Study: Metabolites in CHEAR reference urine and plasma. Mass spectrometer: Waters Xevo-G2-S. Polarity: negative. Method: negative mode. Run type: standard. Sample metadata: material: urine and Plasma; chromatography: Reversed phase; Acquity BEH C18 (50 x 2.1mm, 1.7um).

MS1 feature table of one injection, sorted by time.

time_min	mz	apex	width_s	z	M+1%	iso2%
3.63	583.019	2.6e3	12	-	-	-
3.63	342.993	2.6e3	5	-	-	-
3.63	416.999	2.5e3	21	-	-	-
3.63	361.009	2.5e3	8	-	-	-
3.63	519.027	2.4e3	21	-	-	-
3.63	454.991	2.4e3	31	-	-	-
3.63	307.006	2.4e3	11	-	-	-
3.63	633.021	2.0e3	11	-	-	-
3.63	402.985	1.9e3	10	-	-	-
3.63	269.006	1.8e3	9	-	-	-
3.63	695.024	1.8e3	11	-	-	-
3.63	625.012	1.8e3	11	-	-	-
3.63	422.988	1.8e3	6	-	-	-
3.63	129.935	1.7e3	27	-	-	-
3.63	474.982	1.6e3	5	-	-	-
3.63	587.018	1.5e3	5	-	-	-
3.63	287.011	1.5e3	18	-	-	-
3.63	469.028	1.5e3	10	-	-	-
3.63	539.028	1.4e3	7	-	-	-
3.63	569.011	1.4e3	17	-	-	-
3.64	328.997	3.6e3	9	-	-	-
3.64	463.000	3.3e3	5	-	-	-
3.64	344.991	2.3e3	6	-	-	-
3.64	387.000	2.3e3	12	-	-	-
3.64	485.008	2.2e3	8	-	-	-
3.64	321.013	2.1e3	6	-	-	-
3.64	304.994	2.1e3	5	-	-	-
3.64	595.001	2.0e3	9	-	-	-
3.64	456.992	1.9e3	27	-	-	-
3.64	395.012	1.9e3	15	-	-	-
3.64	299.004	1.9e3	11	-	-	-
3.64	697.038	1.6e3	10	-	-	-
3.64	663.002	1.6e3	8	-	-	-
3.64	528.990	1.4e3	19	-	-	-
3.64	585.035	1.4e3	11	-	-	-
3.64	535.006	1.4e3	5	-	-	-
3.66	336.999	3.6e3	9	-	-	-
3.66	309.001	3.5e3	10	-	-	-
3.66	226.993	2.5e3	12	-	-	-
3.66	365.001	2.3e3	7	-	-	-
3.66	523.015	2.2e3	7	-	-	-
3.66	419.013	2.2e3	10	-	-	-
3.66	517.010	2.2e3	23	-	-	-
3.66	521.009	2.2e3	9	-	-	-
3.66	498.996	2.0e3	10	-	-	-
3.66	543.010	1.9e3	17	-	-	-
3.66	146.964	1.6e3	9	-	-	-
3.66	539.001	1.5e3	6	-	-	-
3.66	274.988	1.5e3	11	-	-	-
3.66	114.934	1.5e3	12	-	-	-
3.66	797.038	1.4e3	7	-	-	-
3.66	552.990	1.4e3	9	-	-	-
3.66	561.010	1.4e3	7	-	-	-
3.68	334.987	3.4e3	13	-	-	-
3.68	230.988	3.3e3	7	-	-	-
3.68	278.998	2.9e3	10	-	-	-
3.68	280.986	2.8e3	12	-	-	-
3.68	367.008	2.7e3	11	-	-	-
3.68	331.000	2.6e3	12	-	-	-
3.68	318.991	2.5e3	13	-	-	-
3.68	232.985	2.4e3	49	-	-	-
3.68	461.001	2.3e3	18	-	-	-
3.68	435.019	2.3e3	12	-	-	-
3.68	547.008	2.2e3	27	-	-	-
3.68	254.983	2.2e3	12	-	-	-
3.68	289.003	2.2e3	6	-	-	-
3.68	577.024	2.1e3	12	-	-	-
3.68	407.006	2.1e3	16	-	-	-
3.68	261.000	2.0e3	8	-	-	-
3.68	472.990	2.0e3	8	-	-	-
3.68	542.997	2.0e3	21	-	-	-
3.68	190.931	1.9e3	12	-	-	-
3.68	132.868	1.8e3	80	-	-	-
3.68	649.032	1.7e3	6	-	-	-
3.68	493.014	1.5e3	9	-	-	-
3.68	481.023	1.4e3	5	-	-	-
3.69	340.987	2.8e3	30	-	-	-
3.69	437.013	2.2e3	12	-	-	-
3.69	385.005	2.2e3	12	-	-	-
3.69	404.991	2.2e3	6	-	-	-
3.69	370.990	2.1e3	11	-	-	-
3.69	645.010	2.0e3	9	-	-	-
3.69	619.027	2.0e3	27	-	-	-
3.69	631.014	1.9e3	23	-	-	-
3.69	338.983	1.8e3	14	-	-	-
3.69	599.002	1.8e3	5	-	-	-
3.69	507.013	1.6e3	7	-	-	-
3.69	721.015	1.6e3	13	-	-	-
3.69	621.034	1.5e3	18	-	-	-
3.69	697.009	1.4e3	9	-	-	-
3.69	513.034	1.4e3	14	-	-	-
3.69	516.986	1.4e3	20	-	-	-
3.69	329.013	1.4e3	9	-	-	-
3.71	343.003	2.6e3	25	-	-	-
3.71	312.993	2.5e3	9	-	-	-
3.71	283.005	2.2e3	12	-	-	-
3.71	423.013	2.2e3	13	-	-	-
3.71	251.002	2.1e3	5	-	-	-
3.71	511.004	2.1e3	17	-	-	-
3.71	439.020	2.0e3	10	-	-	-
3.71	524.997	2.0e3	22	-	-	-
3.71	291.013	1.8e3	10	-	-	-
3.71	323.018	1.8e3	11	-	-	-
3.71	719.029	1.8e3	10	-	-	-
3.71	426.993	1.7e3	10	-	-	-
3.71	699.012	1.7e3	10	-	-	-
3.71	497.016	1.6e3	9	-	-	-
3.71	376.980	1.5e3	12	-	-	-
3.71	631.004	1.5e3	10	-	-	-
3.71	713.022	1.4e3	9	-	-	-
3.71	625.024	1.4e3	9	-	-	-
3.73	437.001	3.1e3	7	-	-	-
3.73	296.993	3.0e3	9	-	-	-
3.73	228.982	3.0e3	12	-	-	-
3.73	484.987	2.1e3	9	-	-	-
3.73	388.984	2.1e3	23	-	-	-
3.73	545.014	2.0e3	10	-	-	-
3.73	531.018	1.9e3	7	-	-	-
3.73	533.005	1.7e3	26	-	-	-
3.73	259.007	1.7e3	18	-	-	-
3.73	381.014	1.7e3	19	-	-	-
3.73	679.019	1.7e3	4	-	-	-
3.73	446.991	1.6e3	12	-	-	-
3.73	432.986	1.6e3	7	-	-	-
3.73	459.020	1.4e3	5	-	-	-
3.73	547.039	1.4e3	6	-	-	-
3.75	300.992	3.8e3	9	-	-	-
3.75	350.999	3.6e3	16	-	-	-
3.75	587.002	2.8e3	4	-	-	-
3.75	392.984	2.4e3	12	-	-	-
3.75	337.006	2.0e3	10	-	-	-
3.75	643.007	1.7e3	6	-	-	-
3.75	286.983	1.7e3	9	-	-	-
3.75	651.031	1.6e3	12	-	-	-
3.77	340.999	3.5e3	5	-	-	-
3.77	316.994	2.9e3	14	-	-	-
3.77	284.991	2.6e3	9	-	-	-
3.77	352.993	2.6e3	17	-	-	-
3.77	563.006	2.3e3	20	-	-	-
3.77	445.005	2.1e3	8	-	-	-
3.77	240.990	2.1e3	4	-	-	-
3.77	347.001	2.0e3	14	-	-	-
3.77	448.987	1.8e3	13	-	-	-
3.77	525.021	1.6e3	10	-	-	-
3.78	416.999	3.2e3	8	-	-	-
3.78	415.010	2.9e3	5	-	-	-
3.78	355.009	2.8e3	10	-	-	-
3.78	319.001	2.4e3	10	-	-	-
3.78	549.001	2.3e3	14	-	-	-
3.78	433.019	2.3e3	14	-	-	-
3.78	487.025	2.2e3	18	-	-	-
3.78	455.022	2.1e3	20	-	-	-
3.78	418.992	2.1e3	5	-	-	-
3.78	496.999	2.1e3	20	-	-	-
3.78	428.998	2.0e3	11	-	-	-
3.78	435.007	2.0e3	27	-	-	-
3.78	314.981	2.0e3	17	-	-	-
3.78	350.980	1.9e3	18	-	-	-
3.78	214.994	1.9e3	33	-	-	-
3.78	602.999	1.8e3	14	-	-	-
3.78	404.979	1.7e3	7	-	-	-
3.78	196.898	1.4e3	8	-	-	-
3.80	515.015	3.4e3	6	-	-	-
3.80	481.001	2.6e3	30	-	-	-
3.80	473.006	2.5e3	36	-	-	-
3.80	555.012	2.2e3	8	-	-	-
3.80	436.985	2.2e3	21	-	-	-
3.80	310.995	2.1e3	6	-	-	-
3.80	323.000	2.1e3	6	-	-	-
3.80	449.025	2.0e3	10	-	-	-
3.80	657.016	2.0e3	17	-	-	-
3.80	286.996	1.9e3	7	-	-	-
3.80	360.983	1.8e3	5	-	-	-
3.80	475.021	1.7e3	10	-	-	-
3.80	393.007	1.7e3	21	-	-	-
3.80	539.015	1.7e3	12	-	-	-
3.80	615.009	1.5e3	6	-	-	-
3.80	438.991	1.5e3	10	-	-	-
3.80	671.036	1.4e3	11	-	-	-
3.80	653.012	1.3e3	9	-	-	-
3.82	302.992	3.4e3	10	-	-	-
3.82	342.986	2.5e3	17	-	-	-
3.82	505.010	2.4e3	8	-	-	-
3.82	298.994	2.4e3	5	-	-	-
3.82	533.024	2.3e3	29	-	-	-
3.82	458.992	2.2e3	8	-	-	-
3.82	375.010	2.1e3	16	-	-	-
3.82	495.010	2.1e3	10	-	-	-
3.82	254.921	2.0e3	8	-	-	-
3.82	412.990	2.0e3	4	-	-	-
3.82	452.982	1.8e3	5	-	-	-
3.82	577.013	1.8e3	9	-	-	-
3.82	745.024	1.8e3	12	-	-	-
3.82	194.906	1.8e3	10	-	-	-
3.82	352.984	1.7e3	14	-	-	-
3.82	331.010	1.6e3	19	-	-	-
3.82	599.012	1.6e3	5	-	-	-
3.82	411.018	1.4e3	10	-	-	-
3.83	218.991	3.8e3	10	-	-	-
3.83	396.995	3.1e3	27	-	-	-
